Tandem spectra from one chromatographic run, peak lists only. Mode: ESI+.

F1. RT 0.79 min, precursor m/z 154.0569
{"mzs": [154.057, 132.045, 100.994, 88.031, 112.990, 133.975, 135.948, 145.024, 119.000, 95.026, 113.011, 108.956],
 "intensities": [100, 30, 15, 13, 12, 12, 11, 10, 9, 8, 8, 2]}

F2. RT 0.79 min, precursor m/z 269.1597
{"mzs": [269.158, 101.057, 133.088, 163.097, 145.086, 249.095, 189.114, 252.964, 151.096, 234.957, 252.932, 225.133, 252.149, 207.126, 228.042, 198.930, 216.939, 229.241, 218.897],
 "intensities": [100, 28, 15, 15, 15, 15, 14, 14, 12, 11, 10, 9, 9, 8, 8, 8, 7, 4, 3]}

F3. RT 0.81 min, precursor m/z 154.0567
{"mzs": [154.056, 141.048, 132.045, 144.030, 79.007, 135.943, 118.941, 151.028, 98.976, 133.044],
 "intensities": [100, 30, 30, 23, 14, 14, 12, 12, 8, 2]}

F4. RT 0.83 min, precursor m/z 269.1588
{"mzs": [269.161, 101.058, 151.099, 191.062, 145.089, 163.092, 175.130, 164.100, 266.058, 146.082, 252.966, 234.945, 247.005, 171.036, 189.117, 133.083, 263.073, 89.059, 103.078, 252.944],
 "intensities": [100, 24, 16, 11, 9, 8, 7, 7, 6, 6, 6, 5, 5, 5, 5, 5, 5, 4, 4, 4]}

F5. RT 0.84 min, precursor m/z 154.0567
{"mzs": [154.058, 132.045, 119.037, 96.031, 101.026, 94.039, 149.982, 133.019, 133.054, 123.034, 141.053, 125.003],
 "intensities": [100, 32, 17, 10, 9, 9, 9, 8, 8, 7, 7, 6]}

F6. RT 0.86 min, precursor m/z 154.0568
{"mzs": [154.058, 142.053, 141.049, 134.042, 101.021, 132.040, 136.938],
 "intensities": [100, 22, 19, 18, 18, 15, 10]}

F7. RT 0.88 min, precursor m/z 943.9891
{"mzs": [944.003, 446.314, 746.923, 582.940, 277.062, 781.347, 819.398, 157.085, 686.036, 795.643, 782.436, 884.798],
 "intensities": [100, 16, 10, 10, 9, 7, 7, 6, 6, 4, 4, 3]}

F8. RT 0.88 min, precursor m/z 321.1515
{"mzs": [321.153, 319.145, 302.066, 237.068, 221.051, 288.128, 247.012, 157.084, 157.025, 294.086, 303.181, 280.977, 209.003, 161.093],
 "intensities": [100, 18, 15, 14, 12, 12, 12, 12, 10, 9, 8, 8, 7, 4]}

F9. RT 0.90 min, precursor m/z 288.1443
{"mzs": [288.146, 269.159, 228.128, 270.161, 199.107, 154.055, 229.125, 259.047, 241.032, 88.062, 141.092, 242.134, 145.078, 96.088, 196.135, 148.063, 89.069, 265.023, 270.787],
 "intensities": [100, 58, 42, 21, 12, 10, 9, 9, 8, 8, 8, 8, 8, 8, 7, 7, 6, 6, 3]}

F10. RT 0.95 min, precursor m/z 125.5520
{"mzs": [99.003, 102.969, 89.971, 106.942],
 "intensities": [100, 55, 45, 44]}

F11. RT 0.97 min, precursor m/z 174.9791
{"mzs": [174.981, 154.081, 156.979, 130.051, 131.042, 130.084, 132.044, 106.991],
 "intensities": [100, 22, 20, 18, 18, 15, 13, 11]}

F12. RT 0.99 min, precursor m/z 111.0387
{"mzs": [96.010, 100.034],
 "intensities": [100, 59]}

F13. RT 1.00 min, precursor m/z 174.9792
{"mzs": [154.056, 156.974, 141.049, 106.996, 138.965, 101.059, 163.062, 158.003, 155.204, 133.977],
 "intensities": [100, 58, 54, 52, 51, 49, 35, 27, 19, 16]}

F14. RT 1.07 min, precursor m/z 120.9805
{"mzs": [84.960, 120.980, 102.969],
 "intensities": [100, 64, 59]}

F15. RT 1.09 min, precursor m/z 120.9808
{"mzs": [84.960, 102.969, 120.983, 97.028, 109.063],
 "intensities": [100, 36, 31, 22, 13]}

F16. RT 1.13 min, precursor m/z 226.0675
{"mzs": [226.070, 167.072, 184.972, 174.946, 203.000, 158.056, 197.079, 209.158, 207.030, 207.085],
 "intensities": [100, 40, 30, 19, 19, 18, 17, 16, 16, 4]}

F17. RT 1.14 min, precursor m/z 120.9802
{"mzs": [84.962, 120.979, 102.971, 102.990, 79.017],
 "intensities": [100, 98, 93, 31, 31]}

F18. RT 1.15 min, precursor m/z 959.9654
{"mzs": [959.962, 636.242, 731.040, 808.978, 608.629, 220.007, 782.385, 888.172, 700.624, 702.825, 839.807, 699.534, 940.645, 711.947, 498.495, 862.746, 839.760],
 "intensities": [100, 22, 17, 16, 14, 13, 12, 12, 11, 10, 10, 10, 9, 6, 5, 3, 2]}

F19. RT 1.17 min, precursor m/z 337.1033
{"mzs": [337.101, 267.967, 86.095, 205.103, 189.072, 318.164, 187.015, 280.944, 319.287, 300.881, 290.900, 335.162, 248.936, 272.886, 212.918],
 "intensities": [100, 32, 25, 21, 20, 19, 19, 16, 15, 15, 15, 13, 11, 8, 6]}

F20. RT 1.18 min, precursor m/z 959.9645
{"mzs": [959.970, 957.967, 82.946, 789.812, 816.714, 513.087, 776.926, 599.726, 853.712, 787.050, 932.665, 705.755, 900.537, 548.587],
 "intensities": [100, 19, 15, 15, 13, 13, 12, 10, 9, 8, 8, 6, 3, 3]}

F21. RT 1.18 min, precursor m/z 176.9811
{"mzs": [176.982, 167.186, 159.963, 157.955, 158.001, 149.012, 160.923, 167.017],
 "intensities": [100, 40, 38, 27, 24, 22, 19, 7]}

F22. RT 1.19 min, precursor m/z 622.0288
{"mzs": [622.032, 358.989, 602.018, 425.858, 334.275, 505.919, 428.505, 458.014, 366.435, 410.827, 351.958, 336.954, 475.653, 445.972, 299.936, 254.926, 269.934, 300.918, 373.966, 184.965, 475.988, 506.799, 540.987, 414.974, 474.405, 584.943, 539.999, 391.969, 574.937, 575.101, 331.946, 241.941],
 "intensities": [100, 17, 16, 15, 13, 12, 12, 11, 11, 11, 10, 10, 9, 9, 9, 9, 9, 8, 8, 7, 7, 7, 7, 7, 7, 7, 6, 6, 5, 5, 3, 2]}

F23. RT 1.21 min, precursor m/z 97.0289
{"mzs": [97.006],
 "intensities": [100]}

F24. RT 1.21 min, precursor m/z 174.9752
{"mzs": [174.976, 108.959, 123.045, 156.959, 158.004, 154.054],
 "intensities": [100, 22, 18, 17, 14, 5]}

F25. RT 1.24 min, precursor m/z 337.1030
{"mzs": [337.106, 235.854, 335.176, 300.892, 311.195, 335.294],
 "intensities": [100, 18, 14, 11, 10, 9]}

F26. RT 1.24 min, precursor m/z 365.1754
{"mzs": [365.175, 274.850, 345.066, 261.001, 231.983, 261.974, 281.048],
 "intensities": [100, 18, 12, 10, 9, 9, 8]}

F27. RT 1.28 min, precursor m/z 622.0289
{"mzs": [622.032, 540.012, 475.979, 420.998, 436.268, 309.958, 437.796, 397.889, 454.834, 287.949, 311.947, 464.905, 324.882, 451.490, 352.951, 478.996, 351.954, 477.985, 584.915, 371.967, 288.937, 569.929, 506.790, 497.295, 351.981, 607.116, 490.004, 558.028, 542.130, 190.977],
 "intensities": [100, 15, 12, 11, 10, 10, 10, 9, 9, 9, 8, 8, 8, 8, 7, 7, 7, 7, 7, 7, 7, 6, 6, 6, 6, 5, 3, 3, 2, 2]}

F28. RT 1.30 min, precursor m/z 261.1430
{"mzs": [132.101, 234.064, 157.083, 248.948, 193.971, 203.095, 130.093, 151.024, 241.858, 130.051, 243.232, 237.065, 242.091, 245.108, 243.921],
 "intensities": [100, 56, 55, 55, 51, 47, 44, 44, 43, 42, 38, 28, 13, 11, 9]}

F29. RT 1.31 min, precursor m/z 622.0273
{"mzs": [622.028, 428.833, 393.975, 349.960, 207.962, 600.538, 247.925, 475.990, 384.860, 522.795, 269.931, 447.132, 285.942, 265.945, 299.000, 289.982, 374.018, 186.957, 546.822, 206.968, 540.031, 308.932, 246.932, 223.030],
 "intensities": [100, 11, 11, 10, 10, 9, 9, 8, 7, 7, 7, 6, 6, 6, 6, 6, 5, 5, 5, 5, 4, 4, 1, 1]}

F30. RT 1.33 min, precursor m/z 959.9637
{"mzs": [959.963, 825.997, 876.865, 829.880, 878.018, 489.818, 819.582, 516.794, 958.004, 805.954, 761.701, 659.036],
 "intensities": [100, 27, 21, 20, 20, 18, 18, 18, 16, 15, 10, 7]}

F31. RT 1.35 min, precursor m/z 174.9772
{"mzs": [154.056, 158.003, 125.094, 156.957, 100.988, 146.958],
 "intensities": [100, 50, 21, 17, 16, 8]}

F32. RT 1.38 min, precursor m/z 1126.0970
{"mzs": [205.098, 188.071, 922.001, 206.097, 923.015, 402.354, 896.907, 978.323, 677.989, 756.692, 728.703, 189.069, 678.960, 1095.066, 248.917, 979.605, 920.100, 923.973, 894.376, 920.685, 869.602],
 "intensities": [100, 54, 23, 22, 19, 17, 10, 10, 10, 9, 9, 9, 7, 7, 7, 7, 6, 6, 6, 5, 5]}

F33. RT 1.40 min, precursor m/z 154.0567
{"mzs": [154.057, 132.044, 141.048, 106.031, 145.018, 133.975, 133.859],
 "intensities": [100, 45, 10, 8, 6, 5, 2]}

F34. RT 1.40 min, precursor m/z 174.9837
{"mzs": [154.056, 154.030, 158.002, 155.061, 132.046, 78.995, 157.974, 164.958, 156.960, 84.051, 129.977],
 "intensities": [100, 16, 14, 14, 12, 11, 10, 9, 9, 9, 7]}

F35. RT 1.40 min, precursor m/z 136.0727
{"mzs": [136.075],
 "intensities": [100]}

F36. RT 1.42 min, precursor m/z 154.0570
{"mzs": [154.057, 132.043, 141.054, 111.079, 113.031, 118.969, 125.059, 119.144, 97.023, 95.051, 112.990, 134.155, 119.037],
 "intensities": [100, 20, 8, 5, 4, 3, 3, 3, 3, 2, 2, 2, 1]}

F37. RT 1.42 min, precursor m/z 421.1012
{"mzs": [307.110, 329.087, 421.099, 175.027, 358.901, 198.932, 152.055, 194.048, 349.865, 264.224, 272.061, 309.116, 259.003, 263.080, 147.075, 419.278],
 "intensities": [100, 54, 35, 30, 14, 13, 12, 12, 12, 11, 11, 11, 9, 9, 8, 8]}

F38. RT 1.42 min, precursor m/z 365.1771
{"mzs": [365.173, 322.144, 263.082, 276.867, 246.868, 354.031, 117.090, 178.085, 339.088, 268.071, 337.166, 336.969, 336.944],
 "intensities": [100, 17, 15, 15, 14, 13, 12, 12, 11, 8, 7, 6, 4]}

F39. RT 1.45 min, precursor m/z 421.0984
{"mzs": [307.109, 329.088, 263.079, 219.056, 135.054, 181.017, 205.040, 264.088, 254.126, 185.131, 284.885, 259.110, 193.038, 281.092, 285.068, 419.270, 218.048, 251.899, 287.898, 308.103, 330.091, 249.165, 311.193, 359.813, 403.123, 289.115, 296.798, 330.385, 293.728, 313.167],
 "intensities": [100, 56, 21, 19, 18, 16, 14, 13, 12, 11, 11, 11, 11, 11, 11, 10, 10, 10, 9, 9, 9, 8, 8, 8, 8, 6, 6, 6, 5, 4]}

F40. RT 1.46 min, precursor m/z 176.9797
{"mzs": [176.979, 136.069, 139.961, 158.953, 97.968, 125.036, 167.128, 90.945, 157.055],
 "intensities": [100, 49, 30, 24, 23, 17, 15, 13, 10]}

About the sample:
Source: Homo sapiens
Acquired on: maXis
Material: facial skin swab
Extract: ethanol-water 1:1
Clinical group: healthy
Method: C18 reverse phase, ESI positive, maXis
Dataset: Shiseido skin samples
